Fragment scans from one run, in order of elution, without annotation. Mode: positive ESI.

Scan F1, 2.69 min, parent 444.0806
120.0805 : 696;
166.0856 : 999;
260.9912 : 165

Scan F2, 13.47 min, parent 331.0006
98.9842 : 999;
176.9886 : 103

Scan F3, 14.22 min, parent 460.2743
74.0967 : 142;
121.0313 : 193;
139.0419 : 174;
147.0467 : 165;
149.0627 : 131;
165.0570 : 201;
183.0679 : 228;
251.1673 : 103;
303.0921 : 118;
415.2164 : 999

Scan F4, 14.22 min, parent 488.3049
74.0968 : 999;
121.0316 : 71;
147.0470 : 59;
165.0576 : 102;
183.0683 : 71;
303.0922 : 69;
415.2169 : 421

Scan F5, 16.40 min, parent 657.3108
260.1039 : 285;
261.1124 : 622;
331.1533 : 999;
380.1283 : 390;
381.1361 : 940;
419.1873 : 561;
451.1781 : 377;
469.1707 : 299;
501.1595 : 209;
657.3093 : 362

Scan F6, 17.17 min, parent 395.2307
377.2613 : 125;
378.2641 : 999;
395.2315 : 564

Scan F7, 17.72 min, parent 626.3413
299.1811 : 389;
300.1849 : 283;
348.1555 : 303;
349.1626 : 541;
350.1677 : 380;
419.2083 : 263;
420.2100 : 466;
470.1918 : 352;
528.4734 : 999;
626.3392 : 262

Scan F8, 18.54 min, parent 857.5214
607.3647 : 105;
651.3900 : 999;
700.3619 : 287;
701.3724 : 543;
857.5248 : 293

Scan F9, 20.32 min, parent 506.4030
104.1069 : 883;
132.1014 : 176;
506.4029 : 999

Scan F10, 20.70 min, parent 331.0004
98.9843 : 999;
174.9918 : 49;
176.9886 : 106

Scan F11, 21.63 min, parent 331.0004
98.9842 : 999;
174.9914 : 48;
176.9883 : 101

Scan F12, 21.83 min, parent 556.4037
74.0967 : 999;
121.0313 : 142;
139.0414 : 155;
217.1620 : 214;
250.2520 : 333;
277.1808 : 56;
332.2245 : 535;
371.1876 : 71;
483.3159 : 521;
538.5082 : 65

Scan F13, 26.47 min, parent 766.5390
184.0726 : 315;
289.2150 : 115;
345.2406 : 79;
590.5093 : 999;
766.5399 : 824

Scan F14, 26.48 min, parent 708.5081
129.1018 : 73;
439.2014 : 117;
495.2640 : 999;
551.3265 : 763;
607.3882 : 241

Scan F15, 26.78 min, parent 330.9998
98.9841 : 999;
174.9913 : 48;
176.9884 : 102

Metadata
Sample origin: Planococcus maritimus
MS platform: Q Exactive Plus
Preparation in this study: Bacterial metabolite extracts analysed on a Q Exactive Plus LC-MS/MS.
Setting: Wadden Sea isolate
Material: bacterial metabolite extract
Project: microbeMASST submission MPI Bremen
